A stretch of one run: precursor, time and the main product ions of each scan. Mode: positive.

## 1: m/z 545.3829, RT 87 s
Intense [above 50% of base peak]: m/z 317.179 / 184.073
Moderate [15-50%]: m/z 527.330
Faint [below 15%]: m/z 104.108 / 185.076 / 485.295 / 486.259 / 425.152

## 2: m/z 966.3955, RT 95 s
Intense [above 50% of base peak]: m/z 966.394 / 518.320
Moderate [15-50%]: m/z 638.157
Faint [below 15%]: m/z 519.324 / 520.328 / 594.168 / 656.168 / 459.244

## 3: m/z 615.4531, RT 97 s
Intense [above 50% of base peak]: m/z 615.459
Faint [below 15%]: m/z 556.172 / 606.946 / 555.167 / 598.456 / 89.062 / 586.413 / 579.438 / 59.065 / 486.222 / 191.126 / 131.110 / 219.163 / 235.150

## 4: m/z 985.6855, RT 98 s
Intense [above 50% of base peak]: m/z 985.677
Moderate [15-50%]: m/z 518.320 / 519.326 / 616.177
Faint [below 15%]: m/z 459.246 / 617.182 / 496.345 / 517.379 / 534.293 / 544.336

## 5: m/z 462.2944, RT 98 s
Intense [above 50% of base peak]: m/z 445.191 / 462.301
Moderate [15-50%]: m/z 389.131
Faint [below 15%]: m/z 290.285 / 444.286 / 308.297 / 223.050 / 279.120 / 271.205 / 427.307 / 333.068 / 445.121 / 343.186 / 297.121

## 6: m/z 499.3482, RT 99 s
Intense [above 50% of base peak]: m/z 499.348
Faint [below 15%]: m/z 457.151 / 184.074 / 481.337 / 186.077 / 185.076 / 104.109 / 187.082 / 105.111 / 496.334 / 250.985 / 316.283 / 106.114 / 393.186

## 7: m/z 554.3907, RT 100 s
Intense [above 50% of base peak]: m/z 496.339
Moderate [15-50%]: m/z 554.390
Faint [below 15%]: m/z 184.073 / 478.327

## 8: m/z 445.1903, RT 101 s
Intense [above 50% of base peak]: m/z 445.191
Moderate [15-50%]: m/z 389.123
Faint [below 15%]: m/z 223.050 / 335.181 / 333.068 / 279.111 / 271.208 / 175.052 / 257.031 / 241.069 / 147.115 / 344.199 / 85.033 / 297.122

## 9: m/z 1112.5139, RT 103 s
Intense [above 50% of base peak]: m/z 1112.512
Faint [below 15%]: m/z 518.322 / 617.176 / 616.173 / 496.340 / 519.321 / 522.362 / 1109.189 / 1108.893 / 1014.686 / 520.324 / 459.247

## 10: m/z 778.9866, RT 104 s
Intense [above 50% of base peak]: m/z 518.317 / 544.330
Moderate [15-50%]: m/z 459.247 / 519.320
Faint [below 15%]: m/z 485.258 / 104.106 / 522.351 / 517.803

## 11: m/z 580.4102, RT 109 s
Intense [above 50% of base peak]: m/z 522.354
Moderate [15-50%]: m/z 580.407
Faint [below 15%]: m/z 184.073 / 504.342

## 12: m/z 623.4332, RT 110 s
Intense [above 50% of base peak]: m/z 343.194
Moderate [15-50%]: m/z 522.353
Faint [below 15%]: m/z 523.359 / 184.074

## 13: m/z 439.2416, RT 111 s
Intense [above 50% of base peak]: m/z 319.196
Moderate [15-50%]: m/z 379.217
Faint [below 15%]: m/z 439.246

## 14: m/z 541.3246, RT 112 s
Intense [above 50% of base peak]: m/z 541.329
Moderate [15-50%]: m/z 506.427 / 523.436
Faint [below 15%]: m/z 219.176 / 524.442 / 505.428 / 470.405 / 504.349 / 281.251 / 104.109 / 523.372 / 481.342 / 481.170 / 511.789

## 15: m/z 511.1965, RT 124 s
Intense [above 50% of base peak]: m/z 184.074 / 493.348
Moderate [15-50%]: m/z 511.198 / 185.077 / 104.108 / 455.136
Faint [below 15%]: m/z 105.112 / 328.292 / 125.001

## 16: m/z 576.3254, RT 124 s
Intense [above 50% of base peak]: m/z 576.327
Moderate [15-50%]: m/z 531.274 / 88.114
Faint [below 15%]: m/z 119.086 / 263.128 / 397.202 / 133.064 / 411.182 / 307.120 / 433.153

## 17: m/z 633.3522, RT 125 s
Intense [above 50% of base peak]: m/z 616.175
Moderate [15-50%]: m/z 102.129 / 571.185
Faint [below 15%]: m/z 101.110 / 573.412 / 534.287 / 556.152 / 557.159 / 531.269 / 103.088 / 498.155 / 534.199 / 615.159 / 548.291

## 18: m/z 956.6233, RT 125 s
Intense [above 50% of base peak]: m/z 426.358
Moderate [15-50%]: m/z 532.337
Faint [below 15%]: m/z 473.265

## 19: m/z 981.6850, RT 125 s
Intense [above 50% of base peak]: m/z 981.680
Moderate [15-50%]: m/z 533.340 / 532.336
Faint [below 15%]: m/z 617.177 / 531.358 / 474.261 / 921.653 / 674.223 / 203.165 / 147.099 / 616.165 / 293.202 / 473.267 / 922.604

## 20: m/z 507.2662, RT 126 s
Intense [above 50% of base peak]: m/z 283.169 / 490.221 / 434.163 / 378.095 / 339.232
Moderate [15-50%]: m/z 377.091 / 321.028 / 322.032 / 433.154
Faint [below 15%]: m/z 336.181 / 147.021

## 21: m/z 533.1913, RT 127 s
Intense [above 50% of base peak]: m/z 382.183 / 474.266 / 533.191
Moderate [15-50%]: m/z 231.174
Faint [below 15%]: m/z 473.263 / 161.097 / 104.109 / 119.086 / 175.112 / 328.293

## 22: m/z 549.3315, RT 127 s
Intense [above 50% of base peak]: m/z 532.277
Moderate [15-50%]: m/z 119.086 / 120.090
Faint [below 15%]: m/z 398.205 / 263.128 / 133.065 / 264.132 / 412.184 / 397.201

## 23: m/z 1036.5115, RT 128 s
Intense [above 50% of base peak]: m/z 531.273
Moderate [15-50%]: m/z 548.297 / 1036.501 / 506.358
Faint [below 15%]: m/z 397.201

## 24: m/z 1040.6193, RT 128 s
Intense [above 50% of base peak]: m/z 510.354
Moderate [15-50%]: m/z 1040.617

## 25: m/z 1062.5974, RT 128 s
Intense [above 50% of base peak]: m/z 532.336
Moderate [15-50%]: m/z 1062.602
Faint [below 15%]: m/z 473.262

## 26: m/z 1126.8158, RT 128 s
Intense [above 50% of base peak]: m/z 532.335
Faint [below 15%]: m/z 531.363 / 473.263 / 530.363 / 617.485 / 637.475 / 596.349 / 533.340 / 618.478 / 133.088

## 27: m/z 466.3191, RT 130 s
Intense [above 50% of base peak]: m/z 466.325
Moderate [15-50%]: m/z 449.363 / 431.351 / 413.341
Faint [below 15%]: m/z 448.314 / 403.358 / 294.306 / 312.318 / 389.343 / 292.300 / 347.291 / 395.333 / 346.216 / 189.163

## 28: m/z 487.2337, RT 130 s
Intense [above 50% of base peak]: m/z 487.237
Moderate [15-50%]: m/z 235.109 / 281.070 / 444.258
Faint [below 15%]: m/z 217.100 / 151.052 / 426.243 / 427.220 / 176.994 / 343.223 / 431.172 / 179.003

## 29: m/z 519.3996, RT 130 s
Intense [above 50% of base peak]: m/z 519.403
Faint [below 15%]: m/z 460.249 / 501.396 / 239.164 / 459.198 / 502.394 / 483.393 / 321.242 / 484.395 / 405.296 / 369.282 / 395.276 / 459.224 / 313.288

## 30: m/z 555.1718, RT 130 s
Intense [above 50% of base peak]: m/z 555.174
Moderate [15-50%]: m/z 404.166

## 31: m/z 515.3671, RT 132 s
Intense [above 50% of base peak]: m/z 515.370
Moderate [15-50%]: m/z 265.176
Faint [below 15%]: m/z 247.167 / 273.183 / 456.308 / 291.191 / 462.406 / 498.421 / 411.173 / 455.304 / 263.157 / 444.385 / 237.140 / 497.332

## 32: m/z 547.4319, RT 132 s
Intense [above 50% of base peak]: m/z 547.431 / 488.281
Moderate [15-50%]: m/z 487.301 / 342.308
Faint [below 15%]: m/z 146.981 / 529.421 / 465.324 / 341.306 / 59.063

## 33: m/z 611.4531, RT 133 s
Intense [above 50% of base peak]: m/z 295.194 / 551.435
Moderate [15-50%]: m/z 576.468 / 594.480
Faint [below 15%]: m/z 355.218 / 558.461 / 524.374 / 313.205

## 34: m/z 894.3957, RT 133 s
Intense [above 50% of base peak]: m/z 894.397 / 638.158
Faint [below 15%]: m/z 594.166 / 656.167 / 521.137

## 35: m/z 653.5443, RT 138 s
Intense [above 50% of base peak]: m/z 653.541
Faint [below 15%]: m/z 59.064 / 333.203 / 355.217 / 635.466 / 337.208 / 651.418 / 617.429 / 177.109 / 184.078 / 593.344 / 580.232 / 616.181

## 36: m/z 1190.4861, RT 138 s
Intense [above 50% of base peak]: m/z 1190.481
Faint [below 15%]: m/z 908.697 / 1186.670 / 625.439 / 133.082 / 1156.773 / 147.101

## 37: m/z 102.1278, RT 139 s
Intense [above 50% of base peak]: m/z 102.129 / 60.048
Moderate [15-50%]: m/z 60.084 / 58.069
Faint [below 15%]: m/z 74.099

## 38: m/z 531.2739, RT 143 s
Intense [above 50% of base peak]: m/z 472.301 / 531.271
Moderate [15-50%]: m/z 119.086
Faint [below 15%]: m/z 471.295 / 342.307 / 104.108 / 133.065 / 411.181 / 397.199 / 235.153 / 495.349 / 263.129

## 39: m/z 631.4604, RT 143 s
Intense [above 50% of base peak]: m/z 631.454
Moderate [15-50%]: m/z 546.353 / 327.226
Faint [below 15%]: m/z 595.482 / 487.278 / 532.272 / 613.446

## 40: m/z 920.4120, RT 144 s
Intense [above 50% of base peak]: m/z 920.412 / 638.156
Faint [below 15%]: m/z 594.167 / 656.165 / 521.140

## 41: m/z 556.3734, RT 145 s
Intense [above 50% of base peak]: m/z 556.374 / 497.298
Faint [below 15%]: m/z 371.230 / 539.431 / 539.338 / 297.238 / 283.174 / 503.408 / 133.089 / 299.256 / 104.106 / 487.275

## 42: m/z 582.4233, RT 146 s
Intense [above 50% of base peak]: m/z 524.369
Moderate [15-50%]: m/z 582.423
Faint [below 15%]: m/z 184.073 / 506.357 / 300.290

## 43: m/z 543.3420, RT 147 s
Intense [above 50% of base peak]: m/z 543.344
Faint [below 15%]: m/z 506.360 / 104.108 / 513.807 / 459.220 / 526.454 / 508.429 / 447.206 / 341.307 / 316.950 / 506.292 / 447.293 / 240.096 / 472.420

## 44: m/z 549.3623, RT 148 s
Intense [above 50% of base peak]: m/z 532.278 / 549.361
Moderate [15-50%]: m/z 119.086 / 490.286
Faint [below 15%]: m/z 398.203 / 120.089 / 489.289 / 133.065 / 263.129 / 264.132 / 412.186

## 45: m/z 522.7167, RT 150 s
Intense [above 50% of base peak]: m/z 88.113 / 505.424 / 184.075
Moderate [15-50%]: m/z 487.416 / 459.221 / 469.401 / 504.414 / 492.295 / 460.220 / 392.359 / 504.343 / 501.298
Faint [below 15%]: m/z 506.363 / 104.107

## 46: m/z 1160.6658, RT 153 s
Intense [above 50% of base peak]: m/z 524.371
Moderate [15-50%]: m/z 1160.671

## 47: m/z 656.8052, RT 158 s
Intense [above 50% of base peak]: m/z 639.312 / 637.304
Moderate [15-50%]: m/z 640.314 / 583.250 / 581.243 / 656.811
Faint [below 15%]: m/z 584.253 / 654.332 / 582.247 / 527.184 / 638.312 / 525.180

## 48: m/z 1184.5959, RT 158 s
Intense [above 50% of base peak]: m/z 531.274
Moderate [15-50%]: m/z 1184.600
Faint [below 15%]: m/z 637.305 / 548.301 / 397.202 / 654.332

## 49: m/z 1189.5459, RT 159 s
Intense [above 50% of base peak]: m/z 553.256 / 1189.553

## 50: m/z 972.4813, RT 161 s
Intense [above 50% of base peak]: m/z 972.469 / 637.305
Moderate [15-50%]: m/z 654.330 / 616.179 / 581.240
Faint [below 15%]: m/z 335.126 / 654.352 / 910.354 / 912.290 / 660.296 / 133.086 / 638.308 / 554.261 / 637.280

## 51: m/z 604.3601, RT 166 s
Intense [above 50% of base peak]: m/z 604.363
Moderate [15-50%]: m/z 74.098 / 531.272
Faint [below 15%]: m/z 546.349 / 119.087 / 411.172 / 397.204 / 544.385 / 544.363 / 323.274 / 543.369 / 542.228 / 304.174 / 487.275

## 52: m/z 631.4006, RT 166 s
Intense [above 50% of base peak]: m/z 532.277
Moderate [15-50%]: m/z 100.114 / 531.275 / 119.086
Faint [below 15%]: m/z 101.110 / 398.201 / 263.127 / 397.198 / 308.120 / 595.482 / 264.130 / 120.090 / 412.188

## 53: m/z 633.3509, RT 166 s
Intense [above 50% of base peak]: m/z 616.178
Faint [below 15%]: m/z 498.143 / 102.129 / 534.279 / 103.087 / 571.183 / 555.150 / 615.169 / 560.164

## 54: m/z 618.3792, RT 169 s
Intense [above 50% of base peak]: m/z 618.373
Moderate [15-50%]: m/z 88.113
Faint [below 15%]: m/z 531.274 / 559.170 / 88.078 / 119.085

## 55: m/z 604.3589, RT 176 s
Intense [above 50% of base peak]: m/z 604.360
Moderate [15-50%]: m/z 74.099
Faint [below 15%]: m/z 587.326 / 531.274 / 548.375 / 119.084 / 544.374 / 435.192 / 531.246 / 587.411 / 546.359 / 568.395 / 544.351 / 235.141

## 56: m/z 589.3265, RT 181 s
Intense [above 50% of base peak]: m/z 589.326
Moderate [15-50%]: m/z 59.064

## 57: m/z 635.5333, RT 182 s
Intense [above 50% of base peak]: m/z 635.531
Moderate [15-50%]: m/z 618.485 / 59.063
Faint [below 15%]: m/z 355.227 / 548.390 / 618.171 / 597.454 / 572.363 / 553.259 / 532.284 / 337.200 / 355.204 / 74.099 / 88.121

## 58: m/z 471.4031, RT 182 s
Intense [above 50% of base peak]: m/z 453.398
Moderate [15-50%]: m/z 281.245 / 436.389 / 427.189 / 453.302 / 418.373
Faint [below 15%]: m/z 193.155 / 454.228 / 454.403 / 157.124 / 411.247 / 59.065 / 161.131 / 263.241

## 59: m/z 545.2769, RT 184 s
Intense [above 50% of base peak]: m/z 435.168 / 545.279
Moderate [15-50%]: m/z 229.002 / 321.240
Faint [below 15%]: m/z 247.166 / 527.404 / 379.104 / 295.225 / 183.041 / 485.104 / 527.481 / 528.412 / 381.279 / 323.223

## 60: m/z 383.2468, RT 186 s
Intense [above 50% of base peak]: m/z 323.226
Moderate [15-50%]: m/z 383.252

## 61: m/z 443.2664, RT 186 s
Intense [above 50% of base peak]: m/z 323.225
Moderate [15-50%]: m/z 443.266 / 383.248 / 309.210

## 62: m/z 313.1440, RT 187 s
Intense [above 50% of base peak]: m/z 149.024 / 91.055
Moderate [15-50%]: m/z 205.088
Faint [below 15%]: m/z 296.206

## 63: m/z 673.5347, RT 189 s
Intense [above 50% of base peak]: m/z 329.242 / 673.531
Moderate [15-50%]: m/z 367.282
Faint [below 15%]: m/z 613.501 / 389.259

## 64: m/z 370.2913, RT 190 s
Intense [above 50% of base peak]: m/z 329.242 / 370.292
Faint [below 15%]: m/z 353.347 / 353.241 / 335.225

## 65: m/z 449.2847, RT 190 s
Intense [above 50% of base peak]: m/z 367.282 / 449.286
Moderate [15-50%]: m/z 389.261
Faint [below 15%]: m/z 315.225 / 59.064 / 104.994 / 307.253

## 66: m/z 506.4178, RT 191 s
Intense [above 50% of base peak]: m/z 506.417
Faint [below 15%]: m/z 405.227 / 377.089 / 446.291 / 386.251 / 429.103 / 325.221 / 489.217 / 433.155 / 411.234 / 159.122 / 489.201 / 471.262 / 446.264

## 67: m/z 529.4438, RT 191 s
Intense [above 50% of base peak]: m/z 367.288 / 409.407
Moderate [15-50%]: m/z 494.375 / 391.400 / 283.261 / 488.210 / 423.245
Faint [below 15%]: m/z 470.338 / 135.122 / 511.436 / 437.398

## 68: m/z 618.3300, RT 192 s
Intense [above 50% of base peak]: m/z 618.330
Faint [below 15%]: m/z 559.172 / 600.413 / 88.113 / 558.319

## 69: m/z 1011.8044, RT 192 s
Intense [above 50% of base peak]: m/z 1011.807 / 667.518
Faint [below 15%]: m/z 727.538 / 309.209

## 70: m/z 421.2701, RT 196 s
Intense [above 50% of base peak]: m/z 421.273 / 169.025
Faint [below 15%]: m/z 113.000 / 338.969 / 257.003 / 403.295 / 404.331 / 403.362 / 143.152 / 321.151 / 313.005

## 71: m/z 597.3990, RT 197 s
Intense [above 50% of base peak]: m/z 219.174
Moderate [15-50%]: m/z 562.493
Faint [below 15%]: m/z 580.493 / 526.464

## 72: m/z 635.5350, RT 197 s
Intense [above 50% of base peak]: m/z 635.536
Faint [below 15%]: m/z 573.408 / 618.379 / 59.065 / 573.191 / 339.230 / 250.176 / 575.398 / 548.370 / 355.213 / 88.111 / 618.191 / 600.435 / 575.335

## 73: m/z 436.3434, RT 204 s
Intense [above 50% of base peak]: m/z 436.346 / 149.025 / 391.279
Moderate [15-50%]: m/z 261.146 / 279.153
Faint [below 15%]: m/z 419.381 / 419.250 / 71.085 / 167.039 / 419.322 / 418.372 / 401.342 / 211.150 / 391.303

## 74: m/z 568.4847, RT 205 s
Intense [above 50% of base peak]: m/z 533.456 / 568.479 / 551.457
Moderate [15-50%]: m/z 515.446 / 497.432
Faint [below 15%]: m/z 487.449 / 265.213 / 415.352 / 433.367 / 551.356 / 550.361

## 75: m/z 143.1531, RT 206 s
Intense [above 50% of base peak]: m/z 143.155
Faint [below 15%]: m/z 101.109 / 59.064 / 84.084 / 102.093 / 60.048 / 60.084 / 101.035 / 84.045 / 101.074

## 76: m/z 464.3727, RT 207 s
Intense [above 50% of base peak]: m/z 464.378 / 74.098
Moderate [15-50%]: m/z 341.026 / 165.089
Faint [below 15%]: m/z 429.379 / 429.093 / 447.095 / 431.091 / 377.221 / 343.001 / 171.142

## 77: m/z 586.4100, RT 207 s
Intense [above 50% of base peak]: m/z 569.396 / 569.373
Moderate [15-50%]: m/z 119.086 / 451.343
Faint [below 15%]: m/z 273.256 / 545.378 / 523.471 / 397.365 / 526.390 / 413.249 / 411.309 / 313.280 / 281.135 / 569.280

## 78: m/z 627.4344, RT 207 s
Intense [above 50% of base peak]: m/z 627.437
Faint [below 15%]: m/z 567.402 / 567.350 / 59.063 / 567.373 / 567.389 / 565.283 / 616.182 / 586.324 / 565.350 / 567.240 / 293.244 / 413.261 / 97.081

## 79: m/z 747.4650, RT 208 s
Intense [above 50% of base peak]: m/z 618.316 / 747.466
Moderate [15-50%]: m/z 562.255 / 674.383 / 506.195
Faint [below 15%]: m/z 730.433 / 177.091 / 544.246 / 276.096 / 730.460 / 655.123 / 600.306 / 456.199 / 400.144

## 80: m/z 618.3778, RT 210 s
Intense [above 50% of base peak]: m/z 618.378
Moderate [15-50%]: m/z 88.113
Faint [below 15%]: m/z 559.170 / 531.276 / 558.350 / 500.162

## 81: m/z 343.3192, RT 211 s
Intense [above 50% of base peak]: m/z 282.284 / 343.322 / 308.311 / 127.089
Moderate [15-50%]: m/z 105.033 / 326.271 / 163.070 / 88.115 / 301.136 / 57.072 / 100.116 / 83.087 / 59.064
Faint [below 15%]: m/z 241.134

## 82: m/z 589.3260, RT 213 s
Intense [above 50% of base peak]: m/z 589.320
Moderate [15-50%]: m/z 59.063
Faint [below 15%]: m/z 529.295 / 551.423 / 554.394 / 572.340 / 572.409 / 527.340 / 506.248 / 413.267 / 100.115 / 104.110

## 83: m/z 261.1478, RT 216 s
Intense [above 50% of base peak]: m/z 98.976
Moderate [15-50%]: m/z 201.067 / 201.028 / 99.982 / 158.997 / 160.035 / 159.031 / 141.005
Faint [below 15%]: m/z 200.028 / 178.062 / 140.004 / 244.200 / 160.001

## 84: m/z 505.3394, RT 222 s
Intense [above 50% of base peak]: m/z 505.340
Faint [below 15%]: m/z 59.063 / 337.219 / 496.872 / 404.266 / 114.094 / 145.103 / 469.406 / 487.147 / 115.089

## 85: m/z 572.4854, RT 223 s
Intense [above 50% of base peak]: m/z 445.405 / 463.415 / 555.457
Moderate [15-50%]: m/z 572.479
Faint [below 15%]: m/z 537.454 / 427.392 / 435.417 / 531.166 / 417.408 / 305.243 / 519.428

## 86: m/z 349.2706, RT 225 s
Intense [above 50% of base peak]: m/z 349.271
Faint [below 15%]: m/z 314.924 / 286.898 / 296.915 / 331.957 / 254.905 / 331.938 / 332.012 / 332.177 / 307.179 / 265.163 / 290.152 / 332.250 / 262.148

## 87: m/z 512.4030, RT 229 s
Intense [above 50% of base peak]: m/z 512.410
Moderate [15-50%]: m/z 495.373 / 327.201 / 421.366 / 467.372 / 379.357
Faint [below 15%]: m/z 477.359 / 449.362 / 133.085 / 431.354 / 177.111 / 363.325 / 407.356 / 323.331

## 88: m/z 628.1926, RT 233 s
Intense [above 50% of base peak]: m/z 371.101 / 355.070 / 628.193
Moderate [15-50%]: m/z 445.120 / 223.063 / 266.998 / 281.050 / 341.018 / 429.090
Faint [below 15%]: m/z 297.083 / 207.032 / 593.147 / 611.165

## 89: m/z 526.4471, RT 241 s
Intense [above 50% of base peak]: m/z 526.441
Moderate [15-50%]: m/z 88.113 / 341.177
Faint [below 15%]: m/z 491.444 / 509.457 / 473.442 / 327.204 / 473.419 / 413.269 / 133.085 / 295.175 / 509.404 / 177.116 / 491.373

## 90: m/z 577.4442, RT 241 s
Intense [above 50% of base peak]: m/z 577.444 / 560.476
Faint [below 15%]: m/z 391.357 / 279.234 / 542.471 / 559.469 / 413.267 / 280.234 / 559.492

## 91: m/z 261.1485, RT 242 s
Intense [above 50% of base peak]: m/z 160.004 / 98.975
Moderate [15-50%]: m/z 158.998 / 99.981 / 244.118 / 220.055 / 159.019 / 141.003 / 201.066 / 177.072
Faint [below 15%]: m/z 201.026 / 160.031 / 140.005 / 226.174

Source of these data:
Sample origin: Homo sapiens
Method: positive mode
Clinical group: Sudden Infant Death Syndrome
Material: postmortem serum
Project: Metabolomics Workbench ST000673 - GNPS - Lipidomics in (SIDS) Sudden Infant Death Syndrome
